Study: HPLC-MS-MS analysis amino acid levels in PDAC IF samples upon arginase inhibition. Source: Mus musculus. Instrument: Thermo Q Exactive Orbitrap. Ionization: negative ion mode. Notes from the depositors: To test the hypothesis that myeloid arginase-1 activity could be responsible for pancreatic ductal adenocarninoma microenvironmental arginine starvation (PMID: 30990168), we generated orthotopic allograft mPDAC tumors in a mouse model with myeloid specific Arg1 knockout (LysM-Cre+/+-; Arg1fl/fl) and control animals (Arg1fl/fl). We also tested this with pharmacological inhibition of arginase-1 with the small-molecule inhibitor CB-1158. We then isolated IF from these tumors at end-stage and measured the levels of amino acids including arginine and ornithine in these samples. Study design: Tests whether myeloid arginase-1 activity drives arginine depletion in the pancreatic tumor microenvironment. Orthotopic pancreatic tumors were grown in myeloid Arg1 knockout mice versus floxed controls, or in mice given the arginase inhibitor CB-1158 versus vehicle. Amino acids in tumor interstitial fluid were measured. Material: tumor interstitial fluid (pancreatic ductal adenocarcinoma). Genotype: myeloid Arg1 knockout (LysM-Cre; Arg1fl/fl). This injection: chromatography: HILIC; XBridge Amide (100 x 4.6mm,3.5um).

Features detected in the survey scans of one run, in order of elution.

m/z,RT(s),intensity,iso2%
183.0278,574,1.3e5,-
365.2676,574,8.1e4,-
462.9561,574,6.6e4,-
222.9278,576,1.4e5,-
304.8768,576,1.2e5,-
223.0314,577,7.1e5,-
387.0525,577,3.9e5,-
140.2394,577,2.6e5,-
141.8015,577,2.6e5,-
222.9317,577,1.7e5,-
129.0196,577,1.7e5,-
252.0464,577,1.2e5,-
321.0167,577,9.6e4,-
62.0213,577,7.6e4,-
305.0413,578,6.0e5,-
223.0109,578,5.4e5,-
444.9852,578,3.9e5,-
305.0087,578,3.4e5,-
141.3624,578,2.7e5,-
210.0077,578,2.1e5,-
76.2576,578,2.0e5,-
456.0171,578,1.8e5,-
381.0096,578,1.8e5,-
472.0377,578,8.6e4,-
282.9757,580,2.9e5,-
364.9790,580,2.7e5,-
140.2408,580,2.6e5,-
222.8997,580,1.5e5,-
223.0022,580,1.3e5,-
97.0265,580,1.3e5,-
463.0125,580,1.3e5,-
304.8296,580,1.1e5,-
96.7584,580,1.1e5,-
88.0043,580,9.2e4,-
82.0034,581,3.3e5,-
141.7994,581,2.5e5,-
140.6679,581,1.5e5,-
387.2327,581,8.6e4,-
191.0560,581,6.9e4,-
141.0641,584,9.2e5,-
389.2912,584,3.4e5,-
386.8241,584,8.1e4,-
140.9535,585,4.5e5,-
299.0063,585,2.1e5,-
129.0058,585,1.5e5,-
61.0200,585,5.5e4,-
127.9964,587,3.6e5,-
223.0346,587,2.4e5,-
305.1665,587,1.2e5,-
156.9123,587,1.0e5,-
140.6109,587,1.0e5,-
141.3641,588,2.8e5,-
89.0219,588,2.0e5,-
390.0342,588,1.3e5,-
151.0618,588,9.3e4,-
127.0402,588,8.9e4,-
177.0407,588,8.8e4,-
122.0231,588,7.9e4,-
82.0034,590,3.3e5,-
304.9997,590,1.6e5,-
222.9824,590,1.1e5,-
140.9570,591,9.0e5,-
141.0372,591,8.6e5,-
89.0024,591,6.6e4,-
89.0342,591,5.5e4,-
130.0513,592,1.0e5,-
337.2361,592,7.2e4,-
131.0907,594,2.4e5,-
141.0537,594,1.7e5,-
305.2195,594,1.0e5,-
341.0257,594,9.3e4,-
66.0178,594,4.9e4,-
140.9812,595,1.5e5,-
129.0196,595,1.4e5,-
364.9611,595,1.3e5,-
223.0378,595,8.5e4,-
304.8256,595,7.3e4,-
238.0308,595,7.0e4,-
281.9823,595,6.6e4,-
140.9980,597,8.3e5,-
141.0404,597,1.7e5,-
113.0551,597,6.7e4,-
247.0306,598,5.4e4,-
141.0637,599,8.5e5,-
141.0262,599,8.1e5,-
141.1929,599,6.9e5,-
151.0609,599,9.3e4,-
140.6680,601,1.7e5,-
282.9578,601,1.6e5,-
223.3700,601,8.1e4,-
386.8194,601,6.6e4,-
141.0352,602,8.1e5,-
259.0223,602,1.8e5,-
386.0214,602,1.2e5,-
446.9644,602,1.1e5,-
423.9773,602,9.1e4,-
428.0225,602,6.5e4,-
254.0343,602,6.3e4,-
264.0157,602,5.6e4,-
61.0202,602,3.5e4,-
141.0302,605,3.4e5,-
157.0116,605,8.6e4,-
410.9878,607,2.1e5,-
260.9756,607,2.0e5,-
492.9906,607,1.4e5,-
222.8968,607,8.3e4,-
229.0119,607,4.8e4,-
74.0249,608,9.5e5,-
427.0191,608,4.2e5,-
140.6726,608,1.6e5,-
129.0059,608,1.0e5,-
390.2947,608,1.0e5,-
125.0248,608,8.2e4,-
145.0509,608,7.1e4,-
222.9324,608,5.7e4,-
61.0202,608,5.3e4,-
403.3072,608,5.2e4,-
223.1122,609,1.0e5,-
490.0057,609,9.5e4,-
181.0717,609,8.3e4,-
345.0159,611,7.4e5,-
141.0794,611,6.9e5,-
140.9989,611,6.4e5,-
141.0376,611,5.9e5,-
141.0276,611,5.0e5,-
304.0182,611,5.0e5,-
408.0031,611,2.5e5,-
102.9566,611,4.1e4,-
263.0125,612,8.2e5,-
140.9733,612,6.4e5,-
326.0000,612,3.0e5,-
426.9616,612,9.3e4,-
298.9318,612,4.4e4,-
99.0063,614,6.0e5,-
181.0093,614,3.1e5,-
278.9866,614,1.6e5,-
125.0434,614,9.0e4,-
138.9875,614,5.1e4,-
140.2414,615,1.6e5,-
140.9950,615,8.9e4,-
142.9958,615,5.9e4,-
319.9922,617,9.9e4,-
222.0302,617,8.6e4,-
254.9678,617,5.6e4,-
267.0906,617,4.3e4,-
265.0748,618,6.0e5,-
178.9728,618,5.0e5,-
143.9916,618,3.0e5,-
120.0166,618,1.7e5,-
180.0380,618,1.4e5,-
323.0448,618,1.4e5,-
197.0487,618,9.8e4,-
341.9745,618,9.3e4,-
281.0516,618,9.1e4,-
215.0148,618,7.2e4,-
303.0338,618,6.2e4,-
165.0225,618,5.7e4,-
276.9497,618,3.1e4,-
115.0515,618,2.2e4,-
78.9593,619,4.1e5,-
196.9943,619,2.5e5,-
89.0371,619,5.3e4,-
154.0623,621,4.8e5,-
158.9255,621,8.3e4,-
233.0303,621,7.9e4,-
125.9000,621,3.0e4,-
163.0735,622,4.7e5,-
129.0194,622,4.7e5,-
146.9659,622,3.0e5,-
174.0020,622,1.5e5,-
190.0357,622,7.9e4,-
89.0356,622,6.5e4,-
274.1409,622,6.3e4,-
121.9440,622,6.2e4,-
222.0983,622,5.8e4,-
124.0075,622,4.2e4,-
140.6732,622,4.2e4,-
110.0723,622,3.5e4,-
108.0424,622,3.5e4,-
393.2781,622,3.1e4,-
156.9374,622,2.6e4,-
207.9991,622,2.5e4,-
119.9470,624,1.9e5,-
135.0300,624,9.5e4,-
146.9833,624,4.5e4,-
217.0298,624,3.6e4,-
120.0126,624,2.8e4,-
293.0285,625,8.6e4,-
232.9246,625,6.9e4,-
295.0255,625,4.7e4,-
227.0593,625,3.9e4,-
241.0304,625,3.3e4,-
239.0165,625,2.6e4,-
83.0142,625,2.6e4,-
74.9621,625,2.4e4,-
129.0194,627,5.2e5,-
208.9859,627,4.0e5,-
173.0044,627,2.8e5,-
175.0013,627,1.1e5,-
215.0328,627,1.0e5,-
197.9703,627,6.4e4,-
226.0123,627,6.1e4,-
137.0245,627,5.4e4,-
198.9903,627,4.8e4,-
124.9993,627,4.5e4,-
236.0047,627,3.2e4,-
247.0308,627,2.8e4,-
157.0620,627,2.5e4,-
285.2708,627,2.1e4,-
191.1079,627,2.1e4,-
132.9529,628,1.4e5,-
167.8776,628,7.7e4,-
212.9268,628,5.9e4,-
158.9392,628,4.9e4,-
134.9494,628,4.9e4,-
78.9593,630,4.4e5,-
169.8776,630,5.8e4,-
125.9002,630,4.8e4,-
159.9923,630,3.3e4,-
171.8744,630,2.4e4,-
444.0423,630,2.4e4,-
434.2663,630,2.0e4,-
288.9088,630,2.0e4,-
185.1184,630,1.8e4,-
173.0092,631,2.5e5,-
237.9888,631,1.6e5,-
127.9989,631,3.1e4,-
281.0310,631,3.0e4,-
259.9705,631,2.7e4,-
323.0289,631,2.6e4,-
116.0675,631,2.1e4,-
92.9280,633,1.9e5,-
94.9250,633,1.2e5,-
140.0176,633,3.2e4,-
406.0863,633,3.0e4,-
136.0992,633,2.3e4,-
106.0410,633,2.2e4,-
422.0605,633,2.1e4,-
253.0929,634,2.7e4,-
60.9930,634,1.9e4,-
144.9734,634,1.8e4,-
217.9891,636,4.6e4,-
168.9909,636,3.1e4,-
119.0305,636,2.8e4,-
239.0326,636,2.1e4,-
445.1871,636,2.1e4,-
73.0296,637,4.2e5,-
133.0083,637,4.7e4,-
158.9955,637,2.1e4,-
151.0514,637,1.7e4,-
142.9986,639,2.9e5,-
324.0833,639,1.1e5,-
194.9466,639,7.1e4,-
346.0562,639,3.5e4,-
60.0199,639,3.3e4,-
225.9938,639,2.4e4,-
149.0457,639,2.3e4,-
298.0010,639,2.1e4,-
150.0021,639,2.1e4,-
121.9997,639,1.9e4,-
254.9602,639,1.9e4,-
257.1142,639,1.8e4,-
141.0122,640,1.9e5,-
145.0617,640,5.7e4,-
272.0904,640,2.5e4,-
97.0407,640,2.3e4,-
132.0304,642,1.2e5,-
89.0471,642,1.0e5,-
66.0178,642,5.6e4,-
269.2486,642,2.5e4,-
162.0490,642,2.5e4,-
146.0249,642,2.5e4,-
100.0404,642,1.8e4,-
151.0264,642,1.7e4,-
92.0346,643,8.2e4,-
89.0151,643,7.5e4,-
88.9945,643,7.2e4,-
340.0573,643,6.7e4,-
89.1129,643,6.0e4,-
323.0782,643,5.8e4,-
140.9568,643,4.7e4,-
140.9865,643,3.5e4,-
136.1014,643,3.3e4,-
115.0037,645,4.1e5,-
146.0458,645,8.0e4,-
188.0201,645,3.7e4,-
88.8516,645,1.9e4,-
200.0199,645,1.8e4,-
113.0357,645,1.7e4,-
118.0412,646,2.3e4,-
158.9119,648,2.1e5,-
218.0354,648,1.3e5,-
228.0643,648,8.1e4,-
125.9001,648,5.6e4,-
119.0727,648,2.1e4,-
203.0231,648,1.9e4,-
330.9558,648,1.8e4,-
135.0299,649,9.8e4,-
114.9363,649,6.7e4,-
133.0196,649,5.7e4,-
119.0392,649,2.6e4,-
242.0925,649,2.1e4,-
78.9593,650,3.6e5,-
135.0185,650,7.4e4,-
122.9854,650,5.2e4,-
133.0188,650,5.1e4,-
209.9893,650,2.9e4,-
130.0921,650,2.7e4,-
156.0305,650,1.9e4,-
63.9925,650,1.8e4,-
226.9965,652,6.6e5,31
119.0171,652,6.5e5,-
142.9986,652,3.1e5,-
210.9829,652,1.2e5,-
270.7784,652,3.4e4,-
130.0227,652,3.4e4,-
130.0824,652,2.8e4,-
132.9543,653,3.5e4,-
178.8433,653,3.4e4,-
112.9880,653,3.0e4,-
170.9023,653,2.1e4,-
186.0773,653,1.7e4,-
89.0553,656,7.4e4,-
89.0017,659,1.0e5,-
141.0119,659,9.6e4,-
125.9000,659,3.9e4,-
154.9283,659,3.0e4,-
425.1462,659,2.3e4,-
88.0380,659,2.2e4,-
332.0593,659,1.7e4,-
132.9541,661,3.5e4,-
140.9553,661,3.3e4,-
219.0072,661,2.0e4,-
135.0298,662,7.8e4,-
280.0356,662,4.2e4,-
220.0325,662,4.2e4,-
130.0925,662,2.9e4,-
356.1039,662,2.3e4,-
132.9728,662,2.0e4,-
133.0073,662,2.0e4,-
89.0219,664,2.0e5,-
119.0394,664,2.7e4,-
133.0704,664,1.7e4,-
141.0298,665,1.9e4,-
98.9718,668,6.6e5,-
114.9363,668,5.7e4,-
61.0202,668,3.4e4,-
119.0171,670,5.9e5,-
89.0151,670,7.0e4,-
127.9989,670,2.2e4,-
105.9603,671,1.7e4,-
98.9718,673,8.5e5,-
78.9593,673,2.4e5,-
88.9936,673,6.9e4,-
125.9003,673,4.9e4,-
223.9967,673,4.8e4,-
89.0368,673,4.3e4,-
174.9471,673,4.3e4,-
135.8947,673,3.9e4,-
100.9687,673,2.9e4,-
116.0071,673,1.9e4,-
151.0514,673,1.8e4,-
119.0171,674,6.4e5,-
213.9443,674,2.4e4,-
132.9003,674,2.2e4,-
121.0132,674,2.0e4,-
133.0560,674,1.9e4,-
103.0400,676,4.8e5,-
145.0144,676,9.2e4,-
398.0320,676,1.8e4,-
134.8948,677,3.5e5,-
135.0297,677,7.3e4,-
238.9117,677,3.7e4,-
236.9161,677,3.4e4,-
119.0393,677,2.6e4,-
116.0758,677,2.2e4,-
180.9412,677,1.7e4,-
158.9931,679,1.7e5,-
198.9086,679,8.1e4,-
268.7790,679,2.9e4,-
290.9035,679,2.6e4,-
156.9856,679,2.6e4,-
200.9858,679,2.4e4,-
254.9739,679,1.9e4,-
88.9374,679,1.8e4,-
98.9718,680,9.3e5,-
89.0354,680,5.9e4,-
214.9222,680,3.2e4,-
132.9546,682,3.0e4,-
141.0788,682,2.6e4,-
180.8402,682,2.6e4,-
76.9702,682,2.0e4,-
116.0759,682,1.9e4,-
103.0400,683,4.8e5,-
140.9720,683,3.5e4,-
96.9601,683,1.7e4,-
222.9679,683,1.7e4,-
89.0341,685,6.0e4,-
296.9374,685,1.9e4,-
89.4173,685,1.8e4,-
